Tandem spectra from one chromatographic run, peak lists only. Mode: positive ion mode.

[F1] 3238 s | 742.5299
SHORT [≤ 8 %]	683.4603 / 600.5073 / 599.5061 / 559.4681 / 537.4916 / 315.2804 / 203.1797 / 185.0774 / 146.9819 / 95.0855
MEDIUM [8–33 %]	314.2776 / 313.2742
TALL [> 33 %]	601.5110 / 184.0737

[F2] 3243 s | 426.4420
SHORT [≤ 8 %]	417.8092 / 391.2995 / 390.4659 / 314.3406 / 294.3578 / 259.3214 / 257.2731 / 235.0985 / 193.1183 / 127.9373
MEDIUM [8–33 %]	416.9689 / 380.4111 / 371.2718 / 367.1772 / 328.3466 / 300.3538 / 155.1232
TALL [> 33 %]	409.3809

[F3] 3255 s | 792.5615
SHORT [≤ 8 %]	734.6732 / 183.9879
MEDIUM [8–33 %]	651.6284 / 606.6880 / 605.6504
TALL [> 33 %]	607.6455

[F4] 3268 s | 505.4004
TALL [> 33 %]	477.7480 / 464.8970 / 446.2749 / 439.4307 / 328.7159 / 206.0304 / 163.0159 / 154.8441 / 149.1342 / 149.0329 / 123.1161 / 109.1012 / 97.9884 / 95.0848

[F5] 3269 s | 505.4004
SHORT [≤ 8 %]	462.9627 / 446.2480 / 439.3670 / 360.8400 / 343.2994 / 283.1774 / 281.2863 / 264.9730 / 263.2190 / 179.1946 / 151.1755 / 136.9366
MEDIUM [8–33 %]	497.0286 / 488.4920 / 449.4043 / 447.3051 / 445.3941
TALL [> 33 %]	487.4699

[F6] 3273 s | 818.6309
SHORT [≤ 8 %]	800.8443 / 775.6743 / 758.7664 / 754.5858 / 649.6520 / 640.9154 / 264.2358
MEDIUM [8–33 %]	760.7671 / 720.4722 / 656.7443 / 638.6381 / 635.6422 / 632.7067 / 631.7031 / 184.0057
TALL [> 33 %]	759.6146 / 677.6453 / 633.6774

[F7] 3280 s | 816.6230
SHORT [≤ 8 %]	185.0770 / 125.0001 / 95.0854
MEDIUM [8–33 %]	675.5360 / 631.5660
TALL [> 33 %]	184.0739

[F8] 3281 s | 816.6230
SHORT [≤ 8 %]	773.5057 / 757.5574 / 718.6312 / 630.8524 / 184.0803
MEDIUM [8–33 %]	758.6457
TALL [> 33 %]	675.6056 / 631.6508

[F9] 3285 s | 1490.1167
SHORT [≤ 8 %]	1431.2300 / 941.8090 / 915.7278
MEDIUM [8–33 %]	772.7250 / 746.7081
TALL [> 33 %]	758.6962 / 732.6722

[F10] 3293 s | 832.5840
SHORT [≤ 8 %]	648.6794 / 647.6916 / 550.4688 / 522.4955
MEDIUM [8–33 %]	772.6860 / 649.6210
TALL [> 33 %]	773.6401 / 184.0107

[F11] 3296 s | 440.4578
SHORT [≤ 8 %]	377.4464 / 362.6775 / 289.1960 / 267.1847 / 216.2121 / 209.1960 / 198.1719 / 185.0897
MEDIUM [8–33 %]	412.4157 / 393.8698 / 346.3448 / 328.3297 / 286.3237 / 240.2732
TALL [> 33 %]	423.5151 / 422.4487 / 384.3765 / 383.2230

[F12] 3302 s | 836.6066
SHORT [≤ 8 %]	777.6996 / 754.6652 / 749.6517 / 262.0117
MEDIUM [8–33 %]	651.6317 / 186.0225 / 185.0019
TALL [> 33 %]	184.0141

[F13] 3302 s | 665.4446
SHORT [≤ 8 %]	665.4451 / 655.8024 / 630.5599 / 497.2683 / 496.2704 / 475.1537 / 414.7050 / 396.2679 / 196.8009 / 129.0529 / 124.9720 / 122.0690
MEDIUM [8–33 %]	648.5504 / 609.4095 / 553.3347 / 185.0768
TALL [> 33 %]	184.0737

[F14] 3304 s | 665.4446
SHORT [≤ 8 %]	657.2307 / 633.7961 / 576.7563 / 471.5481 / 281.3361 / 212.8850 / 185.1717
MEDIUM [8–33 %]	647.0132 / 630.8193 / 608.9133 / 607.6646 / 605.7532 / 553.4923 / 552.4264 / 184.0774
TALL [> 33 %]	648.6282 / 647.7467 / 609.6077

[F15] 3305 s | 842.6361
SHORT [≤ 8 %]	824.8327 / 782.7056 / 655.6953 / 184.0294
MEDIUM [8–33 %]	784.7266 / 783.7164 / 656.6963
TALL [> 33 %]	701.6315 / 657.6812

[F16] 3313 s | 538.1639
MEDIUM [8–33 %]	416.0380 / 361.0270 / 346.9747 / 343.0167 / 328.9641 / 223.0672 / 221.0849 / 167.0557 / 151.0419 / 147.0660
TALL [> 33 %]	417.0360 / 301.0597 / 300.0628 / 299.0624 / 283.0491 / 282.0523 / 281.0518 / 149.0452

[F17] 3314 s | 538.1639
SHORT [≤ 8 %]	504.2825 / 301.0592 / 299.0451 / 282.0732
MEDIUM [8–33 %]	520.3298 / 283.0579 / 281.0901
TALL [> 33 %]	521.2245 / 505.1895

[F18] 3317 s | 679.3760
SHORT [≤ 8 %]	660.6912 / 623.5215 / 184.0457
MEDIUM [8–33 %]	661.7146 / 305.2687
TALL [> 33 %]	662.4123 / 323.2729 / 321.9966

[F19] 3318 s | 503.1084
SHORT [≤ 8 %]	399.0044 / 264.2688 / 225.0436
MEDIUM [8–33 %]	359.0292 / 341.0182 / 326.9665 / 239.0954 / 221.0848 / 167.0557 / 147.0660
TALL [> 33 %]	415.0376 / 344.9772 / 299.0623 / 281.0516 / 149.0452

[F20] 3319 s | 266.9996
SHORT [≤ 8 %]	177.8652 / 136.8847 / 92.0547
MEDIUM [8–33 %]	250.9972 / 223.9784
TALL [> 33 %]	224.9792

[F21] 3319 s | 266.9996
SHORT [≤ 8 %]	231.2919 / 221.2732 / 205.2285 / 191.1942 / 165.2005 / 137.1090 / 110.0615 / 99.1296
MEDIUM [8–33 %]	207.1249 / 184.9714 / 182.8518 / 97.1332
TALL [> 33 %]	249.2903

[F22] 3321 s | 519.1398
SHORT [≤ 8 %]	450.9634 / 398.9911 / 355.0720 / 291.7621 / 239.0954 / 225.0441 / 223.0637
MEDIUM [8–33 %]	415.0378 / 359.0297 / 341.0173 / 326.9661 / 221.0847 / 167.0557 / 147.0659
TALL [> 33 %]	344.9769 / 299.0623 / 281.0516 / 149.0451

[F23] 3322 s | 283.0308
SHORT [≤ 8 %]	227.2457 / 221.1617 / 209.2138 / 191.1938 / 177.1924 / 173.1883 / 139.1348
MEDIUM [8–33 %]	269.0781 / 267.0483 / 266.2393 / 133.1692
TALL [> 33 %]	265.2887

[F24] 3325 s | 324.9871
SHORT [≤ 8 %]	309.9624 / 265.9897 / 264.9872
TALL [> 33 %]	324.9872

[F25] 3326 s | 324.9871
SHORT [≤ 8 %]	221.1992 / 193.1881 / 178.1978
MEDIUM [8–33 %]	283.1405 / 282.2009 / 247.2520 / 241.2706 / 195.0965 / 177.1303 / 168.1573 / 167.1197 / 137.0860 / 127.0004 / 97.1054
TALL [> 33 %]	308.3631 / 307.3450 / 267.2261 / 265.1971

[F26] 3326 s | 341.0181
SHORT [≤ 8 %]	296.3121 / 281.2382 / 263.3017 / 255.1957 / 253.2916 / 197.0995 / 173.0909 / 99.0941 / 97.1325 / 83.0620 / 81.0670
MEDIUM [8–33 %]	327.2377 / 324.3202 / 323.3377 / 137.0772 / 95.0321
TALL [> 33 %]	326.0350 / 324.9629

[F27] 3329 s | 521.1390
SHORT [≤ 8 %]	503.5019 / 502.4984 / 283.2815 / 280.2638 / 253.2719 / 137.1332 / 135.1170 / 123.1175 / 121.1012 / 109.1010 / 97.1010 / 95.0853
MEDIUM [8–33 %]	282.2799 / 265.2723 / 252.2690
TALL [> 33 %]	264.2688

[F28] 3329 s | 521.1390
SHORT [≤ 8 %]	465.6760 / 300.1324 / 299.1628 / 237.1957
MEDIUM [8–33 %]	490.5988 / 301.0606 / 283.0871 / 282.1560 / 280.9681 / 265.2914
TALL [> 33 %]	505.1627 / 502.6145 / 264.2882

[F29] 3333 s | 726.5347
SHORT [≤ 8 %]	667.5148 / 666.5435 / 267.2674 / 266.2451
MEDIUM [8–33 %]	708.5981 / 707.6335 / 363.3172 / 362.2947 / 361.2976
TALL [> 33 %]	366.2579 / 365.2702 / 364.2682

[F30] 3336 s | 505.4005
SHORT [≤ 8 %]	177.0335
MEDIUM [8–33 %]	497.1787 / 488.3899 / 460.4680 / 445.5455 / 416.1321 / 415.0869 / 343.0320 / 301.0976 / 300.0759 / 299.0779 / 282.1259 / 223.1261 / 221.1631
TALL [> 33 %]	487.5835 / 417.1629 / 283.0939 / 281.0976

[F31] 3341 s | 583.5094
SHORT [≤ 8 %]	547.6414 / 471.3906 / 425.4462 / 287.2526 / 277.2934 / 271.2612 / 267.2599 / 261.2270 / 201.2455 / 171.0897 / 135.0263
MEDIUM [8–33 %]	509.6143 / 285.3041 / 269.2214 / 203.1157
TALL [> 33 %]	565.5186 / 527.4705 / 279.2568

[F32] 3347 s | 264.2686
SHORT [≤ 8 %]	246.1307 / 228.1465 / 222.2059 / 204.0908 / 149.1320 / 146.1192
MEDIUM [8–33 %]	135.1464 / 82.0370
TALL [> 33 %]	133.0776 / 132.0421

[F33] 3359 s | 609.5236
SHORT [≤ 8 %]	573.6984 / 507.5534 / 451.4916 / 311.2669 / 277.3091 / 239.2178 / 201.0719
MEDIUM [8–33 %]	590.9451 / 551.7094 / 535.6400 / 355.0764 / 287.2566 / 285.2238 / 269.2928 / 203.1570
TALL [> 33 %]	591.6382 / 305.2871 / 279.2219

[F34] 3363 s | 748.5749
SHORT [≤ 8 %]	730.7810 / 624.6279 / 623.6047 / 607.6533 / 385.3525 / 186.0000
MEDIUM [8–33 %]	705.6481 / 704.5886 / 364.3189 / 185.0272
TALL [> 33 %]	184.0111

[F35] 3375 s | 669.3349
SHORT [≤ 8 %]	650.8011
MEDIUM [8–33 %]	651.7905 / 277.2783
TALL [> 33 %]	652.4211 / 340.0788 / 295.3121

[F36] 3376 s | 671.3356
SHORT [≤ 8 %]	651.8846 / 341.0804 / 278.3420
MEDIUM [8–33 %]	652.7838 / 342.0395 / 340.0558 / 297.2960 / 296.3156 / 277.2698
TALL [> 33 %]	654.2609 / 295.2693

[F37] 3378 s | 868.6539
SHORT [≤ 8 %]	850.7316 / 727.8214 / 682.7330 / 669.8774 / 612.3380 / 600.4390 / 490.2999 / 478.4849 / 184.0387
MEDIUM [8–33 %]	810.6723 / 809.5836 / 808.6029
TALL [> 33 %]	683.6589

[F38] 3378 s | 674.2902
SHORT [≤ 8 %]	339.3219 / 339.2936 / 285.2430 / 283.2275 / 237.2228 / 219.2115 / 184.0749 / 137.1333 / 135.1175 / 121.1016 / 111.1168 / 109.1014 / 97.1007 / 95.0851
MEDIUM [8–33 %]	364.2609 / 266.2841
TALL [> 33 %]	674.2908 / 311.2584

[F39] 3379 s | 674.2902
SHORT [≤ 8 %]	392.4479 / 390.4239 / 336.3640 / 297.3511
MEDIUM [8–33 %]	657.5306 / 656.5826 / 311.2900
TALL [> 33 %]	364.3240

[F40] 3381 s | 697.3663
SHORT [≤ 8 %]	680.4365 / 678.7611 / 671.1666 / 653.6742 / 639.7637 / 638.6653 / 622.7496 / 551.6131 / 452.4033 / 441.5006 / 311.3737 / 186.0806 / 184.1109
MEDIUM [8–33 %]	679.7189 / 577.6462 / 573.6882 / 572.5733
TALL [> 33 %]	599.6418

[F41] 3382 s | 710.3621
SHORT [≤ 8 %]	611.6663 / 564.6646 / 385.2935 / 311.3496 / 264.2800 / 185.0750
MEDIUM [8–33 %]	693.6151 / 692.6976 / 691.8200 / 667.7745 / 650.7542 / 563.5787 / 530.6570 / 350.4261 / 185.9824 / 184.0782
TALL [> 33 %]	586.5927 / 585.5740

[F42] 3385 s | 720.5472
SHORT [≤ 8 %]	577.5956 / 185.9464
MEDIUM [8–33 %]	579.6025 / 578.6202 / 184.9736
TALL [> 33 %]	184.0063

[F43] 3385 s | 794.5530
SHORT [≤ 8 %]	734.8426 / 651.7914 / 632.7698 / 616.7930 / 527.4698 / 185.0471
MEDIUM [8–33 %]	652.7293 / 614.7567 / 611.6696 / 264.2735
TALL [> 33 %]	735.6511 / 653.6967 / 184.0474

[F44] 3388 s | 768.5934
SHORT [≤ 8 %]	585.6503 / 184.9161
MEDIUM [8–33 %]	709.6411
TALL [> 33 %]	627.6832 / 184.0250

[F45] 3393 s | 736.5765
SHORT [≤ 8 %]	736.5777
MEDIUM [8–33 %]	186.0780 / 185.0772
TALL [> 33 %]	184.0737

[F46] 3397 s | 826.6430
SHORT [≤ 8 %]	790.8120 / 753.7076 / 752.8401 / 725.7424 / 499.3619 / 490.5419 / 464.5614 / 442.4117 / 221.8979
MEDIUM [8–33 %]	808.5655 / 783.4756 / 703.4427 / 183.9856
TALL [> 33 %]	768.6266 / 767.4026 / 685.5461 / 641.6223 / 627.6362

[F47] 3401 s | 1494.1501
SHORT [≤ 8 %]	1435.2252 / 943.7690 / 917.7463 / 761.6854 / 735.7385
MEDIUM [8–33 %]	774.7472 / 748.7146
TALL [> 33 %]	760.7180 / 734.7304

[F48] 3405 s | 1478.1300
SHORT [≤ 8 %]	1419.2449 / 901.7416 / 761.7300 / 734.7709 / 719.4149
MEDIUM [8–33 %]	943.7007 / 774.6866 / 744.8105 / 732.6672
TALL [> 33 %]	760.6817 / 718.6306

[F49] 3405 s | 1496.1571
SHORT [≤ 8 %]	1436.2758 / 945.8732 / 944.8340 / 943.7729 / 918.7805 / 776.8173 / 750.7130
MEDIUM [8–33 %]	1437.2478 / 775.7420 / 774.7196 / 749.7008 / 748.7268
TALL [> 33 %]	762.7076 / 761.7084 / 760.7166 / 736.6918 / 735.7022 / 734.6929

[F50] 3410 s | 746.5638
SHORT [≤ 8 %]	185.0664
MEDIUM [8–33 %]	604.7145 / 603.7272
TALL [> 33 %]	605.6927 / 184.0735

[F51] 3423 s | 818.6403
SHORT [≤ 8 %]	677.1095 / 552.3732
MEDIUM [8–33 %]	759.5879 / 677.7478 / 633.6378
TALL [> 33 %]	760.6756 / 184.0019

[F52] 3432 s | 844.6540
SHORT [≤ 8 %]	826.8928 / 826.1160 / 787.8125 / 746.8168 / 661.7996 / 658.8192 / 657.8853 / 588.4228 / 505.5546 / 504.4937 / 478.4667 / 185.0760
MEDIUM [8–33 %]	784.8696 / 184.0442
TALL [> 33 %]	786.7731 / 785.7333 / 703.7357 / 659.7543

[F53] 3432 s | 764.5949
SHORT [≤ 8 %]	127.0041 / 124.9999
MEDIUM [8–33 %]	187.0815
TALL [> 33 %]	186.0780 / 185.0773 / 184.0737

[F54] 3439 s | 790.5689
SHORT [≤ 8 %]	731.4990 / 341.3059 / 187.0814 / 120.9662
MEDIUM [8–33 %]	747.4946 / 627.5351 / 186.0780 / 164.0086
TALL [> 33 %]	649.5178 / 185.0773 / 184.0737

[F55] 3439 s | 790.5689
SHORT [≤ 8 %]	667.7172 / 627.8172 / 187.0709
MEDIUM [8–33 %]	731.6962 / 186.0481 / 185.0305
TALL [> 33 %]	747.6365 / 649.6871 / 605.6993 / 184.0310

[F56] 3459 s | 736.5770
MEDIUM [8–33 %]	186.0407 / 185.0201
TALL [> 33 %]	184.0338

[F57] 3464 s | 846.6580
SHORT [≤ 8 %]	829.2216 / 809.8915 / 786.9818 / 783.8679 / 782.7425 / 660.8446
MEDIUM [8–33 %]	808.8672 / 788.7980 / 663.7205 / 184.0118
TALL [> 33 %]	787.7932 / 705.6959 / 661.7711

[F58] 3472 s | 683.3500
SHORT [≤ 8 %]	663.8756 / 627.6356 / 625.6837 / 552.7530 / 536.6184 / 311.3730 / 195.1275 / 165.1847
MEDIUM [8–33 %]	665.7838 / 664.8531
TALL [> 33 %]	666.4156 / 340.0622 / 309.3129

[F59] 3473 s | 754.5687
SHORT [≤ 8 %]	694.6530 / 267.2832 / 266.2763
MEDIUM [8–33 %]	736.6599 / 735.6666 / 711.5995 / 695.5764 / 613.6762 / 391.3217 / 389.3517
TALL [> 33 %]	390.3437 / 366.2849 / 365.2848 / 364.3209

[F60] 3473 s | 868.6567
SHORT [≤ 8 %]	748.7822 / 721.1534 / 676.1320 / 601.4082 / 450.5154 / 413.0793 / 333.1862 / 278.9891 / 278.9697 / 277.8955 / 207.9987 / 167.8572 / 124.9992 / 111.8963
MEDIUM [8–33 %]	683.5973 / 504.3430
TALL [> 33 %]	685.4170 / 184.0736

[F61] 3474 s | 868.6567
SHORT [≤ 8 %]	850.9831 / 825.8629 / 783.7742 / 727.6718 / 686.6304 / 586.4974 / 184.1529
MEDIUM [8–33 %]	809.7172 / 808.8104 / 685.6124 / 504.5802
TALL [> 33 %]	810.7751 / 683.7735

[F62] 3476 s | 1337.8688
MEDIUM [8–33 %]	1321.3927 / 1309.0033 / 1207.0376 / 1135.0502 / 1133.0486 / 972.9296 / 971.3257 / 969.8707 / 954.9233 / 899.0963 / 786.6140 / 768.6915 / 734.7766 / 630.8477
TALL [> 33 %]	1320.1107 / 1134.0491 / 1117.0604 / 972.0403

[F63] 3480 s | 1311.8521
SHORT [≤ 8 %]	843.9027 / 756.8977
MEDIUM [8–33 %]	1182.0009 / 1052.8276 / 971.7075 / 910.3990 / 809.6262 / 787.8481 / 743.4615 / 735.4054 / 604.7120 / 533.5567 / 377.3498 / 325.1747
TALL [> 33 %]	1294.1011 / 1090.9558 / 928.9047 / 760.8305

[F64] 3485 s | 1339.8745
MEDIUM [8–33 %]	1137.0305 / 1089.9069 / 954.8661 / 850.7704 / 786.7572 / 666.8432 / 553.4608
TALL [> 33 %]	1321.9464 / 1321.2305 / 1304.2123 / 1135.6847 / 1118.9984 / 973.9752 / 808.7533 / 787.8674 / 773.7529 / 760.7537 / 649.1571

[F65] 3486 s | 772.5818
SHORT [≤ 8 %]	712.6938
MEDIUM [8–33 %]	629.7875
TALL [> 33 %]	631.7195 / 630.7660 / 184.0320

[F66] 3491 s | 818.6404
SHORT [≤ 8 %]	800.8073 / 758.7503 / 695.6540 / 676.3138 / 632.8502 / 552.4962 / 505.4941 / 504.4810
MEDIUM [8–33 %]	775.6871 / 760.8266 / 759.6547 / 677.7280 / 184.0283
TALL [> 33 %]	633.7172

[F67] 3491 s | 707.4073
SHORT [≤ 8 %]	688.5599 / 566.7135 / 184.9918
MEDIUM [8–33 %]	689.6630 / 333.3309
TALL [> 33 %]	690.4480 / 351.3701 / 321.9796 / 183.9847

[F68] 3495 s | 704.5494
SHORT [≤ 8 %]	704.5579 / 366.2678 / 365.2647 / 364.2612 / 315.2816 / 314.2778 / 313.2737 / 185.0777
MEDIUM [8–33 %]	341.2960 / 339.2893
TALL [> 33 %]	340.2930 / 184.0736

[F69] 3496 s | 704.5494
SHORT [≤ 8 %]	563.6923 / 392.3311 / 314.3094
MEDIUM [8–33 %]	686.6575 / 685.6790 / 391.3307 / 390.3123 / 341.3310 / 340.3499 / 339.3420 / 184.0229
TALL [> 33 %]	366.2961 / 365.3121 / 364.3226

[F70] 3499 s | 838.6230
SHORT [≤ 8 %]	791.8099 / 779.8578 / 778.7867 / 761.7221 / 391.2135 / 262.1251 / 186.0297
MEDIUM [8–33 %]	715.5866 / 653.7335 / 185.0526
TALL [> 33 %]	184.0268

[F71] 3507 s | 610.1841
SHORT [≤ 8 %]	489.0562 / 418.9960 / 344.9771 / 266.9993 / 225.0434 / 167.0556 / 147.0658
MEDIUM [8–33 %]	415.0374 / 400.9853 / 299.0622 / 285.0101 / 281.0516 / 239.0954 / 221.0847 / 149.0451
TALL [> 33 %]	355.0706

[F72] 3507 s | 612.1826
MEDIUM [8–33 %]	417.0356 / 402.9831 / 301.0591 / 299.0620 / 287.0068 / 286.0101 / 285.0099 / 283.0485 / 282.0520 / 281.0512 / 239.0952 / 223.0811 / 222.0849 / 149.0450
TALL [> 33 %]	357.0680 / 356.0709 / 355.0705 / 221.0846

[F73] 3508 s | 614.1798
MEDIUM [8–33 %]	404.9807 / 402.9821 / 355.0708 / 301.0593 / 287.0071 / 286.0097 / 285.0100 / 283.0485 / 241.0919 / 223.0811 / 222.0854 / 221.0847 / 151.0418 / 149.0449
TALL [> 33 %]	359.0660 / 358.0682 / 357.0681 / 356.0710

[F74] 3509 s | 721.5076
SHORT [≤ 8 %]	551.3295 / 496.2677 / 495.2680 / 266.2847 / 124.9999 / 120.9665
MEDIUM [8–33 %]	186.0778 / 185.0771 / 146.9821
TALL [> 33 %]	184.0737

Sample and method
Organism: Homo sapiens
Instrument: LTQ Orbitrap Velos
This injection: method: lipidomics LC-MS/MS, positive mode, HSS T3, LTQ Orbitrap Velos; material: primary lung fibroblasts; time: 36 h; treatment: mock infection (no virus)
Study: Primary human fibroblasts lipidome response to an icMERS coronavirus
